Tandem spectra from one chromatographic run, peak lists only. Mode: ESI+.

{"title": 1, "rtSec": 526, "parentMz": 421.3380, "peakList": [[91.051, 6], [109.100, 7], [119.086, 9], [128.152, 6], [142.075, 7], [143.086, 9], [149.023, 9], [159.115, 8], [173.130, 18], [191.179, 12], [203.177, 8], [207.172, 6], [217.157, 100], [218.160, 17], [243.171, 7], [265.194, 7], [337.248, 6], [403.331, 10]]}

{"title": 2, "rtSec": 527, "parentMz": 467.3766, "peakList": [[105.034, 30], [117.070, 32], [125.058, 32], [133.085, 30], [153.090, 34], [153.164, 30], [163.088, 37], [172.114, 34], [216.123, 37], [219.203, 30], [239.055, 30], [269.249, 52], [379.207, 32], [400.239, 30], [421.353, 30], [427.360, 67], [436.401, 30], [465.366, 100]]}

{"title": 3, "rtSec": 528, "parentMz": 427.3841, "peakList": [[109.101, 14], [127.111, 19], [135.118, 34], [137.130, 34], [149.131, 17], [163.147, 19], [177.160, 15], [217.190, 18], [231.209, 17], [269.188, 20], [289.251, 13], [345.314, 16], [371.334, 13], [407.330, 23], [409.344, 100], [410.346, 58], [411.357, 15], [427.386, 67]]}

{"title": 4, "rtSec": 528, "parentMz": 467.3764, "peakList": [[105.030, 43], [108.090, 20], [112.114, 22], [163.072, 54], [171.012, 22], [196.102, 21], [221.138, 21], [269.244, 63], [270.249, 24], [283.260, 58], [317.211, 19], [341.222, 28], [355.369, 22], [400.266, 21], [413.294, 22], [449.327, 34], [451.151, 21], [465.365, 100]]}

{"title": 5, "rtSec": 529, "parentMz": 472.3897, "peakList": [[105.034, 38], [109.100, 38], [125.096, 40], [133.085, 40], [133.108, 42], [143.067, 100], [179.005, 40], [181.115, 42], [189.104, 40], [193.024, 55], [201.163, 42], [284.289, 42], [337.106, 42], [437.374, 91], [439.366, 91], [440.359, 40], [455.361, 82], [457.354, 49]]}

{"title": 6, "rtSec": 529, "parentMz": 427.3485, "peakList": [[95.084, 4], [107.087, 8], [109.101, 7], [121.101, 4], [123.118, 6], [137.130, 6], [153.070, 4], [161.129, 5], [173.097, 8], [177.169, 6], [191.176, 5], [259.241, 6], [269.190, 5], [391.329, 7], [407.337, 4], [409.345, 100], [410.348, 26], [411.358, 9]]}

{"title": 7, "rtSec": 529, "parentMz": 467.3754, "peakList": [[105.034, 24], [149.060, 48], [151.072, 22], [176.117, 23], [177.108, 19], [194.039, 19], [267.134, 20], [269.251, 21], [270.245, 33], [283.260, 55], [287.270, 20], [405.170, 28], [422.351, 37], [448.419, 25], [451.361, 41], [457.283, 22], [465.263, 20], [465.369, 100]]}

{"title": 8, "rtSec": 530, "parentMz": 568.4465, "peakList": [[121.068, 10], [125.096, 9], [133.102, 14], [135.080, 12], [139.106, 13], [141.112, 14], [150.101, 9], [165.095, 9], [167.102, 21], [195.097, 29], [213.108, 13], [223.143, 9], [259.167, 20], [277.177, 73], [278.183, 10], [279.198, 20], [295.189, 100], [296.191, 19]]}

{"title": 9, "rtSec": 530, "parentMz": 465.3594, "peakList": [[95.087, 67], [105.033, 57], [120.088, 88], [159.126, 60], [163.075, 100], [164.077, 57], [183.214, 55], [193.120, 57], [209.139, 62], [249.225, 60], [250.844, 60], [263.175, 57], [270.247, 52], [338.235, 64], [421.362, 76], [451.367, 57], [463.198, 55], [463.352, 88]]}

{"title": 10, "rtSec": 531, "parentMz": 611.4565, "peakList": [[109.102, 5], [121.098, 3], [135.114, 3], [149.092, 4], [187.148, 3], [189.163, 3], [205.194, 5], [243.178, 4], [272.192, 3], [277.214, 6], [285.224, 4], [295.222, 13], [423.360, 100], [424.364, 43], [425.370, 9], [608.948, 3], [609.450, 3]]}

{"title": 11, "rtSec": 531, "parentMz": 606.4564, "peakList": [[117.090, 26], [159.116, 13], [173.152, 14], [195.104, 15], [219.214, 14], [231.198, 14], [269.722, 21], [290.248, 15], [337.102, 18], [365.138, 17], [423.361, 100], [429.278, 16], [503.374, 14], [597.951, 39], [598.459, 36], [598.950, 27], [603.452, 20], [604.431, 18]]}

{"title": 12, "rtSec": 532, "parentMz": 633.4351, "peakList": [[125.058, 51], [155.139, 56], [161.134, 51], [177.126, 64], [205.193, 100], [206.225, 69], [269.250, 53], [337.281, 51], [365.138, 62], [395.358, 76], [410.376, 51], [423.362, 53], [428.401, 53], [432.100, 60], [445.340, 64], [613.505, 64], [631.368, 53], [631.439, 69]]}

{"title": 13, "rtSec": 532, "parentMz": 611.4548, "peakList": [[121.101, 4], [133.102, 4], [135.116, 6], [149.097, 6], [173.153, 11], [214.157, 8], [243.175, 6], [277.213, 7], [279.228, 5], [285.214, 4], [295.224, 13], [297.235, 5], [423.361, 100], [424.365, 25], [425.364, 8], [608.944, 9], [609.442, 7], [609.951, 4]]}

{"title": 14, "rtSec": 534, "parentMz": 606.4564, "peakList": [[115.111, 25], [117.090, 21], [173.152, 55], [175.131, 19], [231.196, 19], [243.173, 11], [261.108, 13], [269.719, 13], [299.237, 10], [301.714, 10], [365.135, 17], [597.953, 100], [598.455, 82], [598.954, 24], [599.465, 20], [600.429, 41], [600.931, 16], [603.456, 10]]}

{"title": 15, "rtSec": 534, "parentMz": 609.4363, "peakList": [[115.112, 11], [117.091, 14], [173.153, 30], [272.192, 11], [277.217, 18], [295.226, 13], [298.737, 12], [369.263, 12], [423.358, 21], [577.481, 27], [578.473, 11], [597.949, 36], [598.454, 33], [598.956, 17], [600.432, 34], [606.468, 100], [606.969, 80], [607.470, 61]]}

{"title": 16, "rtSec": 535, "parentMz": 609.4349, "peakList": [[115.112, 11], [117.089, 7], [173.151, 29], [233.172, 8], [272.192, 11], [295.224, 9], [299.239, 8], [423.368, 10], [577.476, 17], [597.952, 16], [598.457, 23], [598.953, 16], [600.433, 13], [600.933, 9], [601.437, 8], [606.468, 92], [606.968, 100], [607.469, 37]]}

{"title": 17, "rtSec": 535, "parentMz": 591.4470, "peakList": [[127.112, 10], [129.056, 11], [139.113, 12], [151.109, 10], [159.114, 15], [162.905, 11], [165.087, 10], [173.154, 10], [175.140, 11], [205.196, 10], [233.176, 15], [277.178, 10], [289.015, 12], [295.189, 27], [588.411, 10], [589.390, 25], [589.461, 24], [591.453, 100]]}

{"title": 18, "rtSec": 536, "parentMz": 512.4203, "peakList": [[83.050, 6], [99.042, 13], [105.067, 7], [108.092, 5], [129.054, 9], [133.101, 9], [136.118, 5], [149.097, 5], [151.109, 5], [154.162, 7], [165.132, 5], [175.112, 12], [177.089, 8], [193.122, 21], [195.135, 27], [211.132, 100], [212.135, 21], [510.389, 7]]}

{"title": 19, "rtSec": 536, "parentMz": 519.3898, "peakList": [[105.031, 6], [107.966, 6], [120.090, 6], [124.080, 7], [156.009, 6], [177.090, 16], [179.093, 9], [209.113, 6], [231.099, 6], [233.110, 13], [234.118, 9], [235.130, 6], [270.312, 6], [321.268, 12], [360.216, 6], [413.375, 6], [468.851, 6], [517.384, 100]]}

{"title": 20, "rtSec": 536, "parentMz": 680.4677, "peakList": [[147.117, 8], [204.209, 8], [251.049, 12], [327.078, 26], [328.083, 14], [337.104, 60], [365.136, 100], [366.137, 24], [383.143, 27], [439.202, 32], [440.204, 15], [495.265, 21], [607.388, 10], [663.450, 73], [664.453, 34], [665.463, 8], [677.545, 8], [678.554, 9]]}

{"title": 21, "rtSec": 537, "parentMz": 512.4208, "peakList": [[99.045, 12], [101.058, 14], [105.034, 5], [105.071, 4], [107.085, 6], [111.078, 4], [129.058, 4], [133.100, 7], [151.111, 6], [157.101, 8], [175.111, 6], [177.094, 8], [193.120, 33], [194.127, 5], [195.134, 4], [211.131, 100], [212.136, 10], [213.139, 4]]}

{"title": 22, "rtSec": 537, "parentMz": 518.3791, "peakList": [[99.043, 33], [105.032, 32], [119.088, 31], [128.066, 31], [133.096, 32], [177.091, 100], [178.095, 36], [195.140, 31], [203.913, 32], [233.114, 69], [237.159, 31], [239.127, 31], [269.257, 31], [321.278, 31], [362.215, 36], [377.206, 46], [436.399, 31], [476.450, 31]]}

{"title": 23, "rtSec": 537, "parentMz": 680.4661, "peakList": [[147.119, 6], [251.049, 8], [291.213, 8], [327.078, 14], [328.085, 6], [337.103, 54], [365.136, 100], [366.141, 20], [383.141, 36], [384.139, 7], [439.205, 19], [440.205, 9], [495.262, 15], [496.268, 11], [607.393, 6], [663.454, 49], [664.454, 34], [665.460, 9]]}

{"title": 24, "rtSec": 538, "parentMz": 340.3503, "peakList": [[105.031, 23], [106.037, 6], [123.028, 5], [163.074, 58], [176.981, 5], [182.037, 7], [193.099, 6], [197.117, 6], [257.251, 5], [269.022, 6], [279.725, 6], [283.843, 6], [313.141, 6], [323.175, 6], [325.210, 6], [337.102, 9], [338.106, 100], [338.230, 6]]}

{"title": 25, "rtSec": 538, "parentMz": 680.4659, "peakList": [[173.120, 6], [189.160, 6], [251.046, 10], [327.078, 25], [337.103, 57], [338.108, 14], [365.134, 100], [366.139, 21], [383.141, 29], [384.143, 10], [410.389, 7], [439.201, 30], [440.207, 9], [495.267, 23], [607.386, 11], [663.452, 58], [664.454, 41], [677.515, 7]]}

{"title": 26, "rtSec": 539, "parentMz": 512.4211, "peakList": [[99.044, 17], [101.056, 10], [113.058, 11], [125.058, 7], [133.099, 11], [136.085, 7], [153.122, 7], [177.087, 16], [193.122, 31], [194.134, 10], [195.138, 14], [211.132, 100], [212.133, 14], [227.180, 8], [297.173, 7], [431.307, 8], [469.369, 13], [470.358, 7]]}

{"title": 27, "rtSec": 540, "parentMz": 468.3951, "peakList": [[125.063, 13], [135.116, 12], [149.132, 18], [159.116, 21], [167.068, 12], [169.122, 18], [175.013, 23], [177.125, 86], [178.130, 29], [195.138, 100], [196.143, 21], [199.138, 11], [225.252, 11], [305.064, 11], [421.347, 14], [433.363, 17], [451.375, 19], [466.381, 19]]}

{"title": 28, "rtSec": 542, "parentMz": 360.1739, "peakList": [[105.032, 38], [106.035, 11], [163.074, 100], [164.077, 9]]}

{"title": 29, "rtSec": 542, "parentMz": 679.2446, "peakList": [[195.102, 3], [337.104, 62], [338.103, 14], [339.106, 3], [365.136, 100], [366.136, 28], [367.142, 4], [439.195, 3], [495.262, 16], [496.258, 3], [551.327, 10], [552.334, 4], [607.388, 5], [608.391, 4], [663.452, 18], [664.458, 7], [677.433, 4], [677.478, 6]]}

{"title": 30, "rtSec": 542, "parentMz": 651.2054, "peakList": [[105.070, 7], [145.101, 6], [149.090, 7], [181.099, 7], [188.109, 6], [249.143, 7], [251.162, 8], [337.102, 100], [338.106, 20], [339.114, 12], [359.225, 7], [359.327, 7], [363.238, 7], [411.365, 7], [485.392, 7], [524.417, 7], [648.483, 10], [649.479, 20]]}

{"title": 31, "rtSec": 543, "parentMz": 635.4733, "peakList": [[117.090, 100], [173.152, 49], [175.135, 39], [211.093, 57], [223.165, 33], [282.284, 36], [297.170, 33], [323.158, 33], [361.236, 44], [413.379, 39], [598.456, 35], [601.478, 36], [617.458, 48], [618.451, 55], [626.978, 47], [627.474, 40], [632.486, 43], [633.483, 59]]}

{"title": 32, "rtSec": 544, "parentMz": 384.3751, "peakList": [[111.080, 41], [149.131, 56], [176.992, 49], [207.200, 32], [227.231, 30], [252.879, 46], [265.324, 30], [266.264, 36], [310.346, 32], [323.181, 30], [325.178, 33], [325.218, 33], [331.340, 36], [366.375, 51], [367.366, 49], [374.179, 30], [382.198, 30], [382.319, 100]]}

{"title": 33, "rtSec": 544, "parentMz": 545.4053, "peakList": [[119.092, 36], [149.131, 28], [151.080, 41], [158.958, 65], [174.026, 33], [189.094, 29], [222.150, 33], [223.153, 30], [261.142, 100], [279.220, 32], [288.208, 41], [356.870, 29], [390.325, 29], [406.367, 33], [503.348, 29], [503.464, 29], [531.461, 30], [543.378, 46]]}

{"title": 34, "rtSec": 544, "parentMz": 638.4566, "peakList": [[163.149, 7], [173.151, 25], [174.155, 12], [231.194, 8], [233.172, 10], [339.216, 7], [405.314, 9], [412.359, 6], [429.287, 7], [605.477, 8], [626.974, 25], [627.474, 17], [627.979, 8], [628.472, 9], [629.951, 8], [635.489, 100], [635.992, 65], [636.494, 51]]}

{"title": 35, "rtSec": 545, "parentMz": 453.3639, "peakList": [[95.085, 18], [105.068, 15], [109.102, 15], [133.102, 18], [137.132, 19], [145.099, 18], [147.117, 15], [173.132, 15], [175.147, 14], [179.177, 21], [189.161, 15], [191.178, 20], [201.163, 17], [203.177, 20], [263.197, 24], [275.193, 13], [393.350, 51], [453.371, 100]]}

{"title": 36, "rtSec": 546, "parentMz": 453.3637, "peakList": [[109.099, 12], [135.114, 19], [137.131, 25], [145.100, 22], [179.178, 18], [201.162, 25], [203.175, 35], [215.178, 17], [243.208, 22], [255.212, 14], [261.182, 12], [263.200, 15], [269.222, 15], [273.183, 22], [393.350, 57], [394.348, 31], [421.346, 17], [453.370, 100]]}

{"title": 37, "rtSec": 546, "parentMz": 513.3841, "peakList": [[105.032, 15], [119.083, 16], [134.100, 15], [175.146, 12], [177.088, 25], [185.086, 12], [187.148, 16], [189.161, 12], [191.178, 27], [203.180, 35], [215.177, 12], [263.201, 34], [377.194, 16], [393.354, 15], [453.371, 44], [466.383, 11], [511.374, 16], [513.392, 100]]}

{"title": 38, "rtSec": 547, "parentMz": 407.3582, "peakList": [[105.068, 23], [119.086, 19], [121.102, 58], [147.117, 15], [160.121, 20], [161.131, 24], [177.161, 19], [191.179, 27], [201.030, 18], [201.159, 24], [203.179, 100], [204.181, 44], [205.185, 23], [217.192, 63], [251.042, 24], [269.224, 16], [365.140, 22], [391.341, 20]]}

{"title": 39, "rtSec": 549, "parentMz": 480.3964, "peakList": [[109.063, 13], [111.043, 25], [112.045, 10], [133.099, 11], [135.078, 15], [135.113, 13], [141.111, 15], [146.077, 10], [161.095, 38], [162.097, 10], [179.106, 100], [297.215, 12], [298.219, 13], [337.077, 10], [435.366, 19], [437.358, 10], [463.380, 16], [465.379, 20]]}

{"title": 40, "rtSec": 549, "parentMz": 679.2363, "peakList": [[115.110, 7], [131.088, 8], [133.099, 7], [139.070, 7], [269.707, 7], [309.273, 7], [337.103, 83], [338.107, 20], [339.107, 12], [342.758, 7], [347.298, 7], [365.134, 100], [366.135, 25], [367.146, 13], [663.446, 7], [676.509, 9], [677.474, 15], [677.526, 7]]}

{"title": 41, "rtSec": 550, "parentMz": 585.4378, "peakList": [[107.048, 12], [112.084, 9], [143.079, 9], [197.114, 9], [211.148, 9], [211.206, 9], [243.178, 10], [293.209, 12], [294.216, 10], [295.189, 10], [295.216, 11], [311.219, 9], [383.166, 9], [411.359, 100], [412.362, 36], [461.074, 10], [582.452, 12], [583.435, 10]]}

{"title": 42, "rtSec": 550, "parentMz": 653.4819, "peakList": [[127.074, 6], [153.004, 6], [169.089, 6], [233.055, 6], [279.160, 6], [313.217, 7], [324.147, 6], [333.237, 6], [337.103, 100], [338.107, 24], [362.233, 6], [371.235, 24], [379.238, 7], [602.490, 6], [617.488, 6], [650.530, 7], [651.445, 8], [651.503, 14]]}

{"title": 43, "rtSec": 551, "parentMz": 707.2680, "peakList": [[105.068, 6], [215.161, 5], [243.092, 5], [267.176, 5], [277.190, 5], [365.134, 100], [365.272, 5], [365.838, 6], [366.138, 32], [367.145, 9], [377.273, 5], [389.230, 5], [449.326, 5], [600.423, 5], [621.306, 5], [641.463, 5], [705.486, 13], [705.534, 6]]}

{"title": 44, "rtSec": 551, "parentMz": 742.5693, "peakList": [[94.062, 9], [121.101, 6], [250.252, 13], [251.256, 6], [262.251, 55], [263.253, 12], [280.262, 7], [300.268, 5], [544.507, 22], [545.513, 8], [546.501, 5], [562.518, 67], [563.520, 28], [564.523, 11], [580.528, 6], [724.569, 100], [725.572, 68], [726.579, 16]]}

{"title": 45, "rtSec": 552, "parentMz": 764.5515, "peakList": [[95.083, 90], [121.103, 68], [145.106, 61], [175.092, 61], [175.130, 61], [185.043, 56], [204.118, 56], [255.138, 78], [288.235, 54], [303.226, 66], [385.275, 54], [421.965, 54], [427.295, 59], [437.402, 59], [471.317, 54], [487.339, 63], [761.544, 100], [762.474, 90]]}

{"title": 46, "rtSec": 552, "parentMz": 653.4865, "peakList": [[119.084, 7], [121.106, 6], [125.054, 6], [155.069, 7], [264.163, 6], [272.198, 7], [302.133, 7], [313.197, 17], [323.294, 10], [337.102, 100], [338.106, 26], [339.116, 6], [362.243, 7], [371.244, 22], [379.234, 8], [573.427, 10], [651.506, 11], [653.495, 42]]}

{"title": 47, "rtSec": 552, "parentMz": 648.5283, "peakList": [[115.074, 9], [117.090, 10], [123.116, 10], [233.175, 15], [265.250, 10], [323.295, 29], [324.298, 22], [337.104, 100], [338.102, 22], [349.773, 9], [361.233, 14], [371.241, 15], [383.081, 9], [479.367, 10], [631.514, 10], [645.458, 14], [646.467, 13], [646.552, 13]]}

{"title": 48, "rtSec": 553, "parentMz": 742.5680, "peakList": [[94.064, 5], [109.099, 6], [250.250, 9], [262.251, 58], [263.254, 16], [280.264, 5], [487.302, 8], [544.505, 25], [545.510, 10], [562.518, 82], [563.517, 28], [564.525, 8], [580.534, 11], [661.466, 5], [724.570, 100], [725.572, 45], [726.580, 9], [727.575, 6]]}

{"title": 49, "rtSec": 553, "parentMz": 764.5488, "peakList": [[119.099, 73], [133.103, 76], [159.116, 70], [161.129, 70], [173.137, 84], [243.142, 78], [278.821, 68], [329.260, 73], [337.230, 62], [353.217, 62], [365.148, 81], [396.370, 100], [487.352, 65], [510.874, 73], [721.444, 73], [760.645, 89], [761.626, 73], [762.515, 81]]}

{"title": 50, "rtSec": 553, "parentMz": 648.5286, "peakList": [[209.113, 9], [223.136, 9], [233.169, 9], [291.221, 14], [323.293, 37], [333.298, 9], [334.301, 9], [337.102, 100], [338.109, 32], [339.102, 10], [377.231, 11], [381.339, 16], [631.507, 14], [632.518, 12], [645.472, 24], [646.481, 11], [646.555, 9], [648.536, 10]]}

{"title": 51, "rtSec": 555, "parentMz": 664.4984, "peakList": [[115.112, 64], [117.088, 44], [174.156, 48], [183.119, 36], [231.196, 57], [254.234, 35], [255.211, 32], [311.216, 40], [337.099, 58], [342.203, 32], [369.255, 39], [655.992, 100], [656.507, 49], [657.000, 34], [661.491, 61], [662.223, 32], [662.469, 53], [662.512, 55]]}

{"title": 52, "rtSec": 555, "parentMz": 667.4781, "peakList": [[115.109, 18], [173.151, 16], [181.082, 11], [231.192, 10], [279.216, 10], [325.196, 17], [362.219, 10], [389.226, 11], [412.248, 10], [441.340, 11], [459.330, 11], [635.575, 12], [656.006, 17], [656.491, 32], [664.510, 68], [665.011, 100], [665.360, 12], [665.510, 60]]}

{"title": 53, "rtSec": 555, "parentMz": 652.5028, "peakList": [[91.048, 8], [119.085, 9], [135.115, 10], [173.140, 9], [183.112, 9], [214.131, 9], [279.153, 10], [325.286, 11], [337.104, 100], [338.109, 21], [339.113, 12], [361.234, 11], [362.245, 11], [371.237, 8], [379.251, 11], [411.360, 20], [650.504, 11], [652.505, 15]]}

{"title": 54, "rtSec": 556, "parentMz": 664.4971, "peakList": [[115.111, 58], [117.091, 70], [173.152, 73], [175.128, 29], [307.248, 31], [365.132, 31], [385.817, 30], [405.327, 29], [429.279, 27], [541.412, 30], [655.994, 100], [656.501, 97], [657.001, 27], [658.469, 28], [661.473, 52], [662.466, 34], [662.512, 49], [662.979, 27]]}

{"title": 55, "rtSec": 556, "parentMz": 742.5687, "peakList": [[96.081, 9], [119.083, 8], [121.098, 11], [245.226, 9], [250.202, 9], [250.251, 20], [262.251, 77], [263.256, 15], [280.264, 18], [337.105, 8], [433.217, 8], [544.508, 17], [562.516, 64], [563.520, 27], [580.529, 12], [724.569, 100], [725.577, 52], [726.581, 11]]}

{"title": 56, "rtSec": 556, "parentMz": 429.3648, "peakList": [[97.100, 7], [131.086, 8], [139.070, 9], [141.077, 9], [149.128, 9], [158.880, 7], [165.090, 24], [166.093, 8], [205.116, 7], [207.128, 8], [233.153, 10], [269.192, 7], [303.229, 10], [331.262, 11], [351.206, 7], [411.366, 12], [427.301, 11], [429.370, 100]]}

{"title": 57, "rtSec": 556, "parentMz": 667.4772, "peakList": [[115.110, 15], [117.090, 12], [173.155, 24], [174.159, 5], [192.966, 5], [214.154, 7], [231.191, 7], [233.177, 8], [301.211, 8], [369.261, 5], [485.353, 8], [650.518, 5], [655.990, 20], [656.495, 10], [658.486, 10], [664.507, 100], [665.010, 71], [665.512, 57]]}

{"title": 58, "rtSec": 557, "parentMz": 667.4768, "peakList": [[115.110, 9], [117.088, 3], [173.154, 16], [175.133, 5], [231.197, 6], [233.173, 4], [289.236, 3], [298.733, 3], [365.136, 4], [655.995, 8], [656.497, 14], [657.492, 3], [658.478, 3], [664.005, 3], [664.510, 89], [664.918, 4], [665.012, 100], [665.513, 39]]}

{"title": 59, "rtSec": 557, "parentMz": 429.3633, "peakList": [[95.048, 32], [107.048, 31], [109.103, 41], [119.084, 44], [139.143, 55], [163.112, 54], [165.089, 100], [166.098, 58], [175.108, 39], [177.090, 45], [189.097, 34], [260.046, 34], [261.192, 31], [289.213, 39], [291.101, 31], [374.310, 31], [411.363, 51], [427.290, 45]]}

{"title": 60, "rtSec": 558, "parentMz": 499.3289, "peakList": [[125.059, 98], [141.112, 45], [143.073, 32], [163.075, 34], [177.092, 52], [187.150, 34], [195.139, 37], [197.118, 35], [323.331, 42], [367.235, 34], [395.183, 34], [435.380, 38], [466.397, 100], [468.404, 37], [483.395, 80], [484.399, 38], [496.392, 34], [497.379, 49]]}

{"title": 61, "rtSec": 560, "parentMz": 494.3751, "peakList": [[95.083, 10], [100.087, 9], [105.032, 47], [109.063, 8], [163.074, 42], [164.073, 8], [193.120, 14], [195.140, 11], [239.150, 16], [239.233, 9], [263.149, 10], [297.276, 100], [298.281, 14], [319.997, 10], [394.358, 9], [429.336, 11], [449.383, 12], [477.355, 9]]}

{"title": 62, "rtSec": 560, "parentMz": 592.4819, "peakList": [[125.059, 10], [151.116, 15], [173.120, 10], [183.102, 17], [207.208, 10], [221.161, 11], [277.177, 14], [277.217, 22], [295.191, 53], [295.223, 100], [296.230, 41], [297.233, 23], [312.220, 11], [341.218, 10], [365.132, 14], [366.142, 11], [573.417, 14], [590.403, 12]]}

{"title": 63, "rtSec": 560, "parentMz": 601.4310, "peakList": [[129.995, 25], [141.130, 26], [159.099, 30], [173.135, 29], [189.067, 26], [249.146, 25], [254.136, 24], [267.269, 25], [281.247, 26], [310.270, 28], [317.168, 41], [319.179, 37], [365.130, 59], [398.363, 26], [411.359, 71], [553.984, 25], [598.453, 78], [599.454, 100]]}

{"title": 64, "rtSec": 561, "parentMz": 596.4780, "peakList": [[107.084, 8], [109.099, 13], [125.096, 16], [139.111, 10], [149.132, 8], [151.109, 13], [153.095, 9], [167.105, 8], [183.101, 8], [195.100, 30], [213.113, 11], [260.179, 10], [277.179, 56], [278.179, 9], [295.189, 100], [296.191, 21], [411.360, 57], [412.366, 19]]}

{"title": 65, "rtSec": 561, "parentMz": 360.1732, "peakList": [[105.033, 34], [106.035, 10], [163.075, 100], [164.081, 10]]}

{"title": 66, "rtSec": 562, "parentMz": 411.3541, "peakList": [[109.101, 6], [121.097, 6], [122.099, 5], [123.117, 8], [133.103, 6], [137.131, 5], [177.090, 13], [203.181, 5], [252.051, 6], [255.205, 7], [265.198, 6], [271.245, 6], [319.851, 5], [325.282, 7], [409.162, 6], [409.342, 9], [409.385, 17], [411.357, 100]]}

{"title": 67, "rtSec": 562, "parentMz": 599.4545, "peakList": [[107.049, 4], [125.094, 4], [133.095, 4], [135.078, 4], [142.076, 4], [147.117, 4], [157.099, 6], [161.096, 4], [195.098, 12], [259.167, 5], [277.179, 5], [293.215, 7], [295.190, 19], [296.193, 5], [317.172, 7], [411.361, 100], [412.362, 46], [413.367, 6]]}

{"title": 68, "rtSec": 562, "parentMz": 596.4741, "peakList": [[145.098, 6], [148.113, 4], [149.095, 7], [149.132, 4], [151.111, 6], [195.101, 12], [197.129, 4], [213.111, 8], [277.179, 11], [279.231, 5], [295.188, 39], [411.361, 100], [411.473, 4], [412.366, 22], [457.763, 4], [562.488, 5], [577.439, 5], [593.473, 4]]}

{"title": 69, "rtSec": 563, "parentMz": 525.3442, "peakList": [[91.052, 51], [100.087, 43], [136.086, 57], [144.077, 55], [159.115, 47], [178.115, 53], [191.896, 43], [251.156, 51], [257.250, 51], [276.155, 53], [283.170, 45], [323.295, 63], [337.095, 43], [359.259, 55], [522.210, 100], [522.592, 65], [523.218, 74], [523.352, 47]]}

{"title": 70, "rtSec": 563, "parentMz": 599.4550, "peakList": [[95.085, 8], [109.098, 7], [111.122, 8], [129.054, 7], [135.113, 7], [167.099, 8], [236.211, 8], [279.186, 21], [295.186, 18], [345.205, 9], [354.841, 8], [365.128, 10], [387.072, 7], [411.362, 100], [412.366, 26], [413.372, 12], [581.427, 15], [599.458, 13]]}

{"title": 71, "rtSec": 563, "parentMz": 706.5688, "peakList": [[107.964, 5], [109.067, 6], [111.116, 5], [117.088, 8], [323.289, 6], [325.250, 5], [337.102, 6], [365.134, 100], [366.135, 27], [517.384, 5], [650.463, 5], [689.555, 14], [690.556, 5], [700.947, 6], [703.526, 6], [704.283, 5], [704.560, 6], [706.578, 21]]}

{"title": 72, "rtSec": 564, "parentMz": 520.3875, "peakList": [[95.083, 9], [99.044, 8], [105.033, 28], [105.064, 9], [106.035, 8], [121.101, 8], [148.120, 9], [157.099, 8], [163.074, 80], [164.077, 21], [193.122, 41], [214.976, 9], [239.135, 9], [263.156, 13], [323.292, 100], [324.296, 19], [378.195, 9], [497.846, 9]]}

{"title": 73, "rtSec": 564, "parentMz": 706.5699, "peakList": [[97.098, 5], [117.089, 8], [171.007, 6], [175.130, 7], [185.105, 5], [291.192, 6], [323.292, 12], [365.134, 100], [366.138, 16], [397.788, 5], [418.228, 5], [551.353, 6], [669.452, 5], [689.563, 9], [690.559, 10], [703.469, 5], [703.564, 6], [706.580, 14]]}

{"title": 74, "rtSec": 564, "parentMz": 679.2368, "peakList": [[267.112, 3], [337.104, 45], [338.109, 9], [363.249, 3], [365.135, 100], [366.139, 23], [367.136, 5], [379.248, 4], [551.333, 7], [608.393, 4], [663.453, 5], [675.481, 3], [676.462, 4], [677.482, 4], [677.531, 7]]}

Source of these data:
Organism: Homo sapiens
Instrument: maXis
Material: skin swab
Title: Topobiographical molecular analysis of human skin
